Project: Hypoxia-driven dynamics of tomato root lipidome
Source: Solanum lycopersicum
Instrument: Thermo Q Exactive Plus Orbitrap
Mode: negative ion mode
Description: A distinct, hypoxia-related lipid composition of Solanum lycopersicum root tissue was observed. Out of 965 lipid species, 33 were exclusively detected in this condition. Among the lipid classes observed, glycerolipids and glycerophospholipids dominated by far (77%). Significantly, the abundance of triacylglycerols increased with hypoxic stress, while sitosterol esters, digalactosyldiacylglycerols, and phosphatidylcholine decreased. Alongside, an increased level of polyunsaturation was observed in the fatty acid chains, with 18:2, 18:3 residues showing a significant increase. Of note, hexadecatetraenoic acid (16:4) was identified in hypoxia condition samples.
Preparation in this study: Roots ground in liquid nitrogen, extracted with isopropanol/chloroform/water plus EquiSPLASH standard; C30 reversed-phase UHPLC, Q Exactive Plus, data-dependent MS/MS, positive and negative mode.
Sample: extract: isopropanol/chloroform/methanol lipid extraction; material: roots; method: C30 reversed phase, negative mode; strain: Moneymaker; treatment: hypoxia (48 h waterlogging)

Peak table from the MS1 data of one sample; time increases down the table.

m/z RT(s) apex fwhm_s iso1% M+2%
344.7309 55 5.2e5 6 - -
112.9801 55 5.1e5 11 - -
179.0554 55 4.6e5 14 - -
338.7856 55 4.1e5 6 - -
319.0593 55 3.7e5 9 - -
134.8638 55 2.9e5 9 - -
306.8299 55 2.6e5 8 - -
267.0281 55 2.6e5 9 - -
238.8423 55 2.4e5 6 - -
113.0244 55 2.4e5 11 - -
374.8175 55 2.0e5 6 - -
176.8885 55 1.9e5 6 - -
432.7763 55 1.4e5 6 - -
392.8782 55 1.4e5 6 - -
112.9809 57 5.3e5 16 - -
301.0705 57 5.0e5 11 - -
425.1590 57 4.3e5 11 - -
299.0905 57 4.2e5 11 - -
269.0283 57 4.1e5 6 - -
257.0434 57 3.7e5 11 - -
228.9932 57 3.1e5 12 - -
255.0279 57 2.9e5 8 - -
314.9915 57 2.8e5 9 - -
269.1852 57 2.8e5 11 - -
453.1538 57 2.7e5 9 - -
152.9950 57 2.5e5 11 - -
265.0569 57 2.5e5 11 - -
305.0520 57 2.3e5 6 - -
296.0627 57 2.2e5 9 - -
437.2030 57 2.1e5 11 - -
270.8797 57 1.9e5 8 - -
427.1563 57 1.8e5 8 - -
280.9084 57 1.7e5 9 - -
491.2139 57 1.6e5 11 - -
147.0289 57 1.4e5 25 - -
112.9450 58 5.1e5 12 - -
255.0910 58 4.6e5 9 - -
186.1129 58 4.6e5 11 - -
161.0446 58 4.0e5 11 - -
327.1218 58 3.9e5 9 - -
103.0387 58 3.8e5 16 - -
309.1199 58 3.6e5 12 - -
130.9430 58 3.5e5 9 - -
379.1257 58 3.4e5 6 - -
167.0341 58 3.3e5 9 - -
201.0764 58 3.2e5 12 - -
393.0500 58 3.2e5 14 - -
248.0930 58 3.1e5 12 - -
435.1879 58 3.1e5 14 - -
268.0596 58 3.1e5 9 - -
157.0108 58 2.9e5 6 - -
332.9925 58 2.8e5 12 - -
363.1303 58 2.5e5 11 - -
295.0674 58 2.4e5 8 - -
467.2048 58 2.4e5 8 - -
383.1482 58 2.3e5 9 - -
481.1853 58 2.0e5 8 - -
222.0769 58 2.0e5 11 - -
431.1925 58 1.9e5 12 - -
349.1050 58 1.6e5 8 - -
117.0544 60 5.3e5 11 - -
358.1301 60 5.2e5 12 - -
356.1070 60 5.1e5 12 - -
447.1878 60 5.1e5 14 - -
225.1130 60 5.1e5 9 - -
379.1618 60 4.9e5 14 - -
203.0556 60 4.8e5 12 - -
217.1078 60 4.7e5 11 - -
388.2110 60 4.7e5 5 - -
449.2034 60 4.7e5 14 - -
177.0186 60 4.4e5 6 - -
215.0922 60 4.3e5 9 - -
243.1238 60 4.2e5 9 - -
265.1197 60 4.1e5 9 - -
337.1511 60 4.1e5 13 - -
117.0180 60 4.0e5 11 - -
271.1555 60 4.0e5 11 - -
143.0703 60 3.9e5 11 - -
179.0342 60 3.8e5 8 - -
189.0762 60 3.8e5 11 - -
203.0920 60 3.8e5 16 - -
283.1183 60 3.6e5 11 - -
231.0872 60 3.6e5 6 - -
419.1569 60 3.5e5 6 - -
193.0500 60 3.4e5 11 - -
239.0926 60 3.2e5 6 - -
238.0721 60 3.1e5 8 - -
393.1774 60 3.0e5 13 - -
214.1445 60 3.0e5 11 - -
229.1079 60 2.8e5 9 - -
273.1345 60 2.7e5 8 - -
569.2453 60 2.7e5 11 - -
183.8972 60 2.7e5 14 - -
143.0339 60 2.7e5 16 - -
115.0387 60 2.7e5 6 - -
161.0810 60 2.6e5 8 - -
261.1345 60 2.6e5 18 - -
583.2610 60 2.5e5 8 - -
241.1081 60 2.4e5 6 - -
237.0767 60 2.3e5 11 - -
281.1398 60 2.3e5 8 - -
356.2001 60 2.1e5 8 - -
122.0235 60 2.1e5 11 - -
260.9165 60 2.0e5 9 - -
431.2290 60 1.8e5 13 - -
271.1187 60 1.8e5 9 - -
291.1358 60 1.6e5 8 - -
101.0230 60 1.6e5 20 - -
172.0243 60 1.6e5 11 - -
653.3029 60 1.6e5 8 - -
154.0136 60 1.5e5 8 - -
102.0546 62 5.5e5 6 - -
228.1604 62 5.3e5 6 - -
213.1129 62 4.8e5 9 - -
257.1032 62 4.8e5 8 - -
177.0550 62 4.7e5 6 - -
341.1973 62 4.4e5 11 - -
493.2297 62 4.3e5 13 - -
287.0023 62 4.1e5 9 - -
479.2135 62 3.9e5 9 - -
165.0548 62 3.9e5 8 - -
366.2289 62 3.8e5 8 - -
213.0765 62 3.7e5 9 - -
227.0711 62 3.5e5 6 - -
257.1397 62 3.5e5 14 - -
209.0817 62 3.4e5 8 - -
497.2243 62 3.2e5 6 - -
323.1867 62 3.1e5 11 - -
214.1082 62 3.1e5 6 - -
245.1395 62 3.1e5 13 - -
163.0391 62 2.9e5 8 - -
279.1352 62 2.9e5 11 - -
118.0286 62 2.9e5 8 - -
261.9144 62 2.8e5 11 - -
305.1185 62 2.6e5 8 - -
331.1225 62 2.5e5 8 - -
156.0656 62 2.4e5 6 - -
155.0703 62 2.2e5 8 - -
301.1296 62 2.1e5 8 - -
327.1815 62 2.1e5 8 - -
343.1402 62 2.0e5 11 - -
285.1711 62 2.0e5 16 - -
267.1242 62 1.9e5 9 - -
611.2555 62 1.7e5 11 - -
311.1505 62 1.7e5 11 - -
331.1048 62 1.6e5 11 - -
147.0441 62 1.5e5 6 - -
261.0982 62 1.5e5 6 - -
259.1189 62 1.4e5 11 - -
475.2186 62 1.4e5 11 - -
357.1923 62 1.4e5 11 - -
507.2451 62 1.3e5 11 - -
183.1020 63 4.3e5 11 - -
157.0861 63 4.3e5 14 - -
385.1884 63 4.3e5 8 - -
235.1703 63 3.7e5 11 - -
105.0180 63 3.5e5 11 - -
307.1554 63 3.3e5 10 - -
135.0288 63 3.2e5 14 - -
181.0863 63 3.2e5 8 - -
118.0497 63 3.0e5 6 - -
207.0658 63 2.9e5 9 - -
135.0440 63 2.5e5 8 - -
104.0339 63 2.3e5 6 - -
309.1119 63 2.2e5 6 - -
299.1866 63 2.1e5 14 - -
315.2178 63 1.9e5 11 - -
265.1446 63 1.7e5 6 - -
183.0656 63 1.2e5 8 - -
259.1916 63 1.1e5 14 - -
199.1334 65 4.5e5 13 - -
152.0343 65 3.5e5 8 - -
130.0862 65 3.2e5 8 - -
120.0112 65 3.1e5 6 - -
125.0959 65 2.6e5 10 - -
303.1452 65 2.6e5 11 - -
217.1443 65 2.3e5 8 - -
225.0555 65 2.0e5 6 - -
321.1709 65 2.0e5 10 - -
232.0436 65 1.9e5 6 - -
287.1868 65 1.7e5 13 - -
251.1289 65 1.5e5 8 - -
150.0010 65 1.3e5 6 - -
347.1714 65 1.1e5 6 - -
701.3547 66 3.9e5 6 - -
185.1176 66 3.7e5 11 - -
438.2137 66 3.4e5 8 - -
311.1868 66 2.8e5 14 - -
471.2240 66 2.5e5 8 - -
166.0501 66 1.7e5 13 - -
365.1973 66 1.1e5 10 - -
243.1602 68 5.3e5 13 - -
346.2028 68 4.8e5 10 29 -
115.0023 68 3.4e5 22 - -
392.2084 68 2.6e5 10 - -
164.0708 68 2.2e5 10 - -
193.0347 68 1.6e5 24 - -
207.0506 68 1.6e5 39 - -
268.1558 68 1.5e5 8 - -
367.2124 68 1.3e5 16 - -
